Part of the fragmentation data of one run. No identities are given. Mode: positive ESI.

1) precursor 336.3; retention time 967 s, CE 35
BEGIN PEAKS
• 130.2, 25
• 173.2, 3
• 249.1, 100
• 250.2, 10
• 291.1, 4
• 293.9, 4
• 295.0, 4
• 296.0, 5
• 317.1, 3
• 318.1, 4
END PEAKS

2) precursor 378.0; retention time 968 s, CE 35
BEGIN PEAKS
• 307.9, 6
• 309.1, 21
• 310.0, 100
• 311.0, 12
END PEAKS

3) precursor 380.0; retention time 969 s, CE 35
BEGIN PEAKS
• 310.0, 23
• 311.0, 39
• 312.0, 100
• 313.0, 12
END PEAKS

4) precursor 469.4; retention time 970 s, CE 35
BEGIN PEAKS
• 235.2, 100
• 297.1, 56
• 423.0, 77
• 423.9, 42
• 425.1, 56
• 427.0, 91
• 450.0, 65
• 451.1, 70
• 451.9, 43
• 453.2, 35
END PEAKS

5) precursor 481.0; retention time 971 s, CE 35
BEGIN PEAKS
• 438.0, 20
• 439.2, 19
• 440.0, 100
• 441.0, 18
• 455.5, 5
• 456.8, 6
• 457.5, 16
END PEAKS

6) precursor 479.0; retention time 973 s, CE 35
BEGIN PEAKS
• 437.9, 100
• 438.9, 19
• 455.6, 15
END PEAKS

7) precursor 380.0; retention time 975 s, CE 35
BEGIN PEAKS
• 310.0, 24
• 311.0, 50
• 312.0, 100
• 313.0, 15
END PEAKS

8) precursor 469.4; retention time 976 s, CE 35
BEGIN PEAKS
• 235.3, 100
• 297.0, 25
• 423.1, 28
• 424.1, 26
• 427.0, 27
• 427.9, 15
• 446.0, 18
• 450.1, 19
• 451.1, 62
• 452.0, 20
END PEAKS

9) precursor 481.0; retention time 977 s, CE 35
BEGIN PEAKS
• 438.0, 18
• 439.2, 20
• 440.0, 100
• 441.0, 18
• 455.4, 3
• 456.6, 4
• 457.5, 17
END PEAKS

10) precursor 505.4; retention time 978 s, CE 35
BEGIN PEAKS
• 271.2, 100
• 375.1, 17
• 438.0, 32
• 440.3, 8
• 460.1, 21
• 461.1, 9
• 463.2, 10
• 486.1, 20
• 487.2, 27
• 489.0, 10
END PEAKS

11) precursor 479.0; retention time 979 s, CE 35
BEGIN PEAKS
• 438.0, 100
• 439.0, 15
• 455.5, 13
END PEAKS

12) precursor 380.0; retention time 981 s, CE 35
BEGIN PEAKS
• 309.9, 15
• 310.9, 44
• 311.9, 100
• 312.9, 13
END PEAKS

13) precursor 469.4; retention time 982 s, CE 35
BEGIN PEAKS
• 235.2, 100
• 297.1, 43
• 338.0, 39
• 338.9, 46
• 423.1, 57
• 424.1, 56
• 427.0, 35
• 449.7, 33
• 451.0, 69
• 452.1, 36
END PEAKS

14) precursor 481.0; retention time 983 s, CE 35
BEGIN PEAKS
• 252.1, 7
• 438.0, 19
• 439.2, 18
• 440.0, 100
• 441.0, 17
• 457.5, 17
END PEAKS

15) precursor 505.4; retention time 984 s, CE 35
BEGIN PEAKS
• 271.3, 100
• 355.1, 20
• 374.1, 11
• 375.0, 17
• 438.0, 24
• 460.1, 15
• 464.0, 18
• 486.3, 26
• 487.2, 14
• 488.1, 17
END PEAKS

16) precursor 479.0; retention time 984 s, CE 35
BEGIN PEAKS
• 438.0, 100
• 438.9, 15
• 455.6, 14
END PEAKS

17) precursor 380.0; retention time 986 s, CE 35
BEGIN PEAKS
• 310.0, 29
• 311.0, 45
• 312.0, 100
• 313.1, 12
END PEAKS

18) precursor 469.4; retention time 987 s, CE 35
BEGIN PEAKS
• 235.2, 100
• 296.9, 33
• 339.0, 31
• 355.0, 26
• 422.1, 61
• 423.0, 47
• 424.0, 35
• 449.9, 35
• 450.7, 41
• 452.0, 64
END PEAKS

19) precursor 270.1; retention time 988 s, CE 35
BEGIN PEAKS
• 171.2, 13
• 185.2, 44
• 225.1, 19
• 226.0, 15
• 227.9, 38
• 229.1, 16
• 237.0, 12
• 243.3, 100
• 251.2, 13
• 253.2, 21
END PEAKS

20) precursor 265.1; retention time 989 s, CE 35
BEGIN PEAKS
• 145.0, 21
• 162.9, 52
• 180.1, 100
• 202.2, 3
• 219.1, 4
• 221.0, 6
• 238.0, 5
• 247.2, 14
• 248.1, 94
• 249.2, 4
END PEAKS

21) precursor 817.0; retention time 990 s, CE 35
BEGIN PEAKS
• 344.0, 10
• 346.0, 14
• 437.9, 49
• 439.1, 15
• 440.0, 100
• 441.1, 19
• 442.0, 40
• 457.6, 11
• 532.0, 7
• 534.0, 17
END PEAKS

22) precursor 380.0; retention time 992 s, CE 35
BEGIN PEAKS
• 310.0, 24
• 311.0, 43
• 311.9, 100
• 313.0, 11
END PEAKS

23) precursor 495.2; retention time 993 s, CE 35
BEGIN PEAKS
• 211.1, 60
• 247.1, 19
• 324.9, 62
• 331.9, 40
• 369.9, 100
• 370.8, 55
• 371.8, 30
• 409.8, 88
• 450.2, 17
• 476.1, 30
END PEAKS

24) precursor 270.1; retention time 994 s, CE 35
BEGIN PEAKS
• 185.1, 43
• 186.0, 3
• 212.1, 4
• 225.3, 4
• 226.7, 14
• 243.1, 100
• 244.0, 11
END PEAKS

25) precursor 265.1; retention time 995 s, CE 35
BEGIN PEAKS
• 145.1, 17
• 162.9, 57
• 180.1, 100
• 221.0, 7
• 247.5, 16
• 248.2, 88
• 249.0, 5
END PEAKS

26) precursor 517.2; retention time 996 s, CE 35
BEGIN PEAKS
• 270.1, 100
• 391.5, 4
• 392.4, 10
END PEAKS

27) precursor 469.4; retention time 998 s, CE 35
BEGIN PEAKS
• 235.1, 75
• 297.2, 33
• 344.9, 41
• 345.8, 51
• 346.6, 37
• 422.1, 100
• 423.2, 40
• 427.0, 34
• 451.1, 40
• 452.1, 34
END PEAKS

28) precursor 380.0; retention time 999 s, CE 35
BEGIN PEAKS
• 309.9, 17
• 311.0, 43
• 312.0, 100
• 313.1, 12
END PEAKS

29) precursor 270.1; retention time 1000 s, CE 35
BEGIN PEAKS
• 185.1, 28
• 225.2, 16
• 226.3, 11
• 229.3, 12
• 239.7, 6
• 243.0, 100
• 244.1, 16
• 251.2, 11
• 252.3, 13
• 253.4, 7
END PEAKS

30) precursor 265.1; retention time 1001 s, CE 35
BEGIN PEAKS
• 145.1, 17
• 163.0, 38
• 180.0, 81
• 191.9, 9
• 202.0, 6
• 221.0, 8
• 223.1, 6
• 238.1, 7
• 248.0, 100
• 249.1, 12
END PEAKS

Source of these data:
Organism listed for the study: Lotus japonicus
Mass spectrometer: LTQ-FT (Thermo Fisher Scientific)
This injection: ecotype: B-129; tissue: stem; organism: Lotus japonicus
Project: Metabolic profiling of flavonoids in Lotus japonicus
